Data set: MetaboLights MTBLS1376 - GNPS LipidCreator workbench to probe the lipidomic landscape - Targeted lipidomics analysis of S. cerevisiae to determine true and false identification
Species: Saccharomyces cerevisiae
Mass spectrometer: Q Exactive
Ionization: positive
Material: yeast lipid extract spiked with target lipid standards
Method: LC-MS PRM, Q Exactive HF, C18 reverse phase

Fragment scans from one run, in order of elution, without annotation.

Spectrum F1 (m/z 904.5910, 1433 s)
mz abundance
549.4848 7
575.5035 8
577.5175 7
603.5344 56
605.5498 100
631.5654 8
633.5823 17
712.6439 5

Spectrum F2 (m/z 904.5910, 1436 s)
mz abundance
575.1791 4
577.5208 6
603.5343 59
605.5493 100
633.5813 17
712.6854 6
712.7418 6

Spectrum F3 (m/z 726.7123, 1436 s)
mz abundance
145.0670 4
211.8708 9
211.8965 18
211.9019 17
211.9089 15
211.9202 100
211.9323 20
253.0367 4
428.8354 5
590.7557 5
674.8167 5
680.7217 31
691.8941 5
697.8547 5

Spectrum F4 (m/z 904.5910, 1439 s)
mz abundance
76.8751 6
126.1225 5
127.1227 6
138.0531 5
141.8509 5
162.0487 5
214.1134 6
223.2478 6
260.9389 6
313.1161 6
321.0001 5
603.5346 68
605.5493 100
671.5949 7
712.8563 18
891.1547 6

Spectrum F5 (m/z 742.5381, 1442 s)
mz abundance
57.0263 5
71.1031 6
108.9491 5
147.9191 6
191.8758 5
211.8774 100
211.8926 42
211.9040 36
211.9141 46
211.9235 42
211.9325 24
211.9431 7
259.8794 5
528.7770 22
546.7867 38
573.5757 5

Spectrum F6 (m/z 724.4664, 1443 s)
mz abundance
56.0119 5
114.9460 5
159.1023 5
211.8779 100
211.8937 47
211.9057 37
211.9159 53
211.9254 44
211.9351 23
211.9481 6
218.9813 5
232.8117 6
268.9771 5
315.0599 5
323.9839 6
722.1856 5

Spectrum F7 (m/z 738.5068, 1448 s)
mz abundance
63.0309 6
147.0614 7
206.7789 7
211.8533 7
211.8644 13
211.8761 100
211.8913 84
211.9022 44
211.9122 43
211.9214 50
211.9303 32
211.9395 12
223.9016 8
303.1195 6
321.2503 6
467.4084 9
552.4247 6
566.0734 7
635.5245 7

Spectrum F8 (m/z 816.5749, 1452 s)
mz abundance
62.9767 6
128.1586 6
172.1145 6
175.9164 5
184.0741 6
185.8886 5
208.9491 5
211.8539 5
211.8667 13
211.8832 100
211.8990 29
211.9118 54
211.9220 63
211.9317 38
211.9437 6
411.1891 5
703.6666 7
765.3832 6
767.0082 6

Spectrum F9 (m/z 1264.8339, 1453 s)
mz abundance
89.0924 6
206.2344 6
211.8788 100
211.8942 34
211.9064 42
211.9165 50
211.9258 43
211.9355 20
211.9478 7
233.0420 6
274.0537 6
284.8884 6
310.3017 5
338.2075 5
518.2706 6
588.7462 6
598.1960 5
601.1423 6
635.5477 6
667.6083 6
1255.3416 6

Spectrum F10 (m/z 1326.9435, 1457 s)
mz abundance
211.8692 5
211.8861 32
211.9010 9
211.9139 17
211.9236 18
211.9334 11
523.4720 100
535.4718 95

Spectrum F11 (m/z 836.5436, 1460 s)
mz abundance
77.9151 5
77.9243 7
100.0072 6
189.1836 6
211.8525 8
211.8734 39
211.8940 47
211.9141 100
211.9257 90
216.7888 6
219.2652 5
222.8141 6
348.3552 6
623.4869 7
764.9956 7

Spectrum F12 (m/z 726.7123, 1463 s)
mz abundance
62.9343 5
62.9735 5
80.9019 6
118.0315 5
207.0330 5
211.8714 6
211.9127 74
211.9254 100
314.3331 5
378.2124 5
446.3528 6
457.1455 6
548.2092 5
601.2874 5
680.7242 22

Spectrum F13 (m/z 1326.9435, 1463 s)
mz abundance
523.4717 100
535.4720 95
712.7185 5

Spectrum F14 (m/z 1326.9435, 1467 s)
mz abundance
523.4716 100
535.4719 87
712.7244 4

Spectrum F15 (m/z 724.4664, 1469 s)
mz abundance
52.9798 5
131.1097 6
211.8664 11
211.8910 39
211.9128 100
211.9247 100
247.1903 8
261.8746 6
446.3928 7

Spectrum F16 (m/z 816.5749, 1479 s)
mz abundance
62.9858 4
71.0368 4
88.9982 5
184.0736 6
188.0234 5
211.8633 4
211.8877 18
211.8911 10
211.9169 100
211.9294 36
350.6591 5
478.2367 5

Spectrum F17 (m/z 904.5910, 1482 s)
mz abundance
62.9371 4
211.9180 100
211.9304 15
317.0104 4
413.0351 5
423.9536 4
603.5341 8
605.5487 7
717.7711 6

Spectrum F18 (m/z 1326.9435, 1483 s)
mz abundance
211.9169 75
523.4714 100
535.4716 100

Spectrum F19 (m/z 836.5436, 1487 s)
mz abundance
63.0571 5
77.8745 4
89.9197 4
109.9441 5
154.9444 5
211.9129 29
211.9255 100
241.9736 5
445.0126 5
449.8696 6
463.2183 5
542.0717 5
642.4335 4
657.4775 4
689.4974 4
716.5802 4
717.1447 4
796.4689 5

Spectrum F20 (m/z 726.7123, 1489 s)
mz abundance
62.9038 5
62.9380 4
108.0898 4
169.9978 5
211.9169 100
211.9298 37
402.9157 5
590.7493 5
606.1705 5
680.7252 23
702.2806 4
715.6144 5

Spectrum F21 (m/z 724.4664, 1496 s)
mz abundance
62.9234 6
79.0266 6
88.1075 7
211.8521 5
211.8827 12
211.9149 100
211.9273 87
287.1978 6
326.8104 6
407.3994 6
466.4349 6
708.1826 6

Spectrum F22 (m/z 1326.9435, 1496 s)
mz abundance
523.4720 100
535.4720 85
712.6629 11
712.7318 8
898.8195 4
1302.9879 6

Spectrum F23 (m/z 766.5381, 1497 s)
mz abundance
62.9211 5
62.9674 4
105.9010 5
211.8755 5
211.9036 18
211.9119 29
211.9236 100
215.8896 5
217.2610 4
398.7642 5
584.8205 4
663.5275 5
729.4767 5

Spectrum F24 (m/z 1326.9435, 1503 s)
mz abundance
523.4718 99
535.4722 100
712.1907 13
1142.2433 4

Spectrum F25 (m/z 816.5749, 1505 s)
mz abundance
108.0811 41
112.0621 4
184.0729 6
211.9131 26
211.9257 100
230.8203 5
343.3889 5
401.0284 4
418.9645 5
443.7704 5
510.7090 5
736.5046 4

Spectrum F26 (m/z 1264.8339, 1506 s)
mz abundance
125.9955 6
211.8663 11
211.8880 49
211.9092 43
211.9209 100
211.9328 35
211.9484 5
278.0614 6
330.8562 6
547.6093 5
550.7798 6
661.1757 6
766.0751 6
835.0651 6
953.4824 6
1010.6175 5

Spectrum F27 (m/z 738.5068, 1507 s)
mz abundance
65.0088 27
153.8351 23
163.8930 27
197.2145 22
249.0292 26
267.7831 25
296.9737 25
304.1095 25
369.3507 50
370.3527 41
468.8222 27
483.7737 30
571.3538 28
711.9351 100

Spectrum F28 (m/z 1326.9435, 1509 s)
mz abundance
211.8764 26
211.8945 34
211.9093 23
211.9209 37
211.9309 25
211.9428 5
523.4721 92
535.4717 100

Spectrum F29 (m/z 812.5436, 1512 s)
mz abundance
79.0475 7
92.9130 7
107.1286 6
168.8163 6
194.0707 6
211.8696 14
211.8862 87
211.9059 39
211.9196 100
211.9304 71
211.9441 11
420.8839 9
597.2007 6
694.6280 7
782.5128 8

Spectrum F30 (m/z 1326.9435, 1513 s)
mz abundance
523.4716 100
535.4719 89
712.7455 10

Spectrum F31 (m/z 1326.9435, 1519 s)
mz abundance
368.2437 5
386.4262 4
523.4718 100
535.4722 96
554.9471 4
712.7050 8
712.7689 8

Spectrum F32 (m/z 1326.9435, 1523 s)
mz abundance
179.1552 5
349.0446 5
523.4720 94
535.4719 100
712.7427 14
952.9617 4

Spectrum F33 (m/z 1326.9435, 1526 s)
mz abundance
310.2025 4
313.1164 5
377.1856 4
514.5320 5
523.4718 100
535.4722 95
712.7200 7
712.7828 5
894.4650 4
1159.3352 5
1262.4579 5

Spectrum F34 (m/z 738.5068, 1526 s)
mz abundance
87.0831 4
151.9869 4
211.9129 20
211.9257 100
305.9266 4
510.5290 4
631.0870 4

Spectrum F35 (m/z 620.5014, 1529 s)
mz abundance
62.9793 6
121.0894 5
181.9287 4
202.9662 4
210.9640 5
211.9124 24
211.9249 100
244.9180 4
344.6526 4
488.6573 4
522.5257 6
546.5678 4

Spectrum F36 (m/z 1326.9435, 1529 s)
mz abundance
120.0655 5
266.2531 5
315.1133 6
400.4418 5
469.4613 5
523.4714 100
523.5110 6
535.4719 98
712.2134 18

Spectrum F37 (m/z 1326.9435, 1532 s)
mz abundance
124.0965 4
128.0069 5
146.8441 5
156.8970 4
202.8945 5
204.7798 5
207.9840 5
208.2099 5
213.2410 4
227.8793 4
255.7901 4
329.9828 5
409.2427 5
523.4716 100
525.9946 5
535.4716 97
712.1356 8
813.8295 6
996.8287 5

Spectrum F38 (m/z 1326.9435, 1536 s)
mz abundance
211.9231 100
253.1420 4
523.4717 54
535.4720 65

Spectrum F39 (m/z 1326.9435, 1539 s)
mz abundance
213.0307 5
242.0341 5
271.9145 5
523.4714 95
535.4716 100
550.6779 6
561.8610 5
620.7376 5
712.6885 9
712.7503 6
790.5936 7
1209.5583 6
1307.1193 5

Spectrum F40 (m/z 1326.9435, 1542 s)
mz abundance
94.9859 5
126.9621 6
178.9067 5
311.8603 6
523.4714 100
535.4722 95
712.6621 7
712.7250 20
802.7132 6
869.8947 6
1175.5826 7

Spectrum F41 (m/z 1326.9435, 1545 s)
mz abundance
125.1526 5
194.7837 5
279.9338 6
403.0496 5
447.2136 5
523.4720 100
535.4724 74
610.2761 5
712.6691 7
712.7334 21
912.1967 6
1233.5846 6

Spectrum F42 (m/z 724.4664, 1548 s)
mz abundance
62.9728 4
90.9770 4
211.9204 100
211.9330 13
223.8006 5
524.9236 4

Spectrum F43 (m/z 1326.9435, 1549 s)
mz abundance
161.1528 6
257.0138 6
342.9115 6
404.2811 5
489.5663 7
523.4720 100
535.4706 89
604.2036 6
712.6562 8
712.7202 24
786.9716 6
795.5497 6
1252.1586 8

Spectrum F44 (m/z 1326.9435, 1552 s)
mz abundance
105.8876 7
113.9928 6
125.1451 7
146.0128 6
153.9673 6
280.0921 7
315.1039 6
319.8731 6
399.9985 6
523.4720 100
535.4719 84
550.5040 6
610.9940 7
712.6620 10
712.7243 24

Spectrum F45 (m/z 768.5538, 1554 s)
mz abundance
55.9097 6
72.0855 4
79.9281 4
177.1404 4
211.9180 100
211.9310 43
367.9618 5
487.6574 5

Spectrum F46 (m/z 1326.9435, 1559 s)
mz abundance
99.9031 5
111.0707 5
166.0954 5
218.2233 5
299.3274 6
305.8138 6
430.8885 6
465.8400 5
523.4724 100
535.4725 89
649.8568 6
712.1333 22
823.8593 7

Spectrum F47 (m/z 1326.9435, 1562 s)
mz abundance
211.9251 100
523.4712 41
535.4719 44
691.4233 4

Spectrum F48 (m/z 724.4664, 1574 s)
mz abundance
61.0787 4
83.9392 4
175.0804 4
194.9694 4
211.9142 34
211.9271 100
333.1596 5
457.7389 5
634.3158 5
652.7928 4
674.1218 5

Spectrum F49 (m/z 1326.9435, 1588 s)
mz abundance
130.9938 4
211.9214 100
226.9511 5
293.1855 4
476.4059 4
523.4724 34
535.4716 42
687.4997 5
1205.0100 4
1275.9410 5

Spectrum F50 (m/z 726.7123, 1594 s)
mz abundance
52.0503 5
89.9763 4
211.9213 100
211.9340 30
226.9518 17
252.8162 5
369.3526 9
568.4766 6
607.5740 5
634.7241 6
637.9440 6
680.7233 22

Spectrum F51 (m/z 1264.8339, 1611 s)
mz abundance
90.9768 7
153.0435 5
211.9199 100
211.9329 44
226.9511 6
261.0686 6
300.1909 6
531.9244 6
561.7476 5
583.3517 6
635.0514 5
832.1255 6
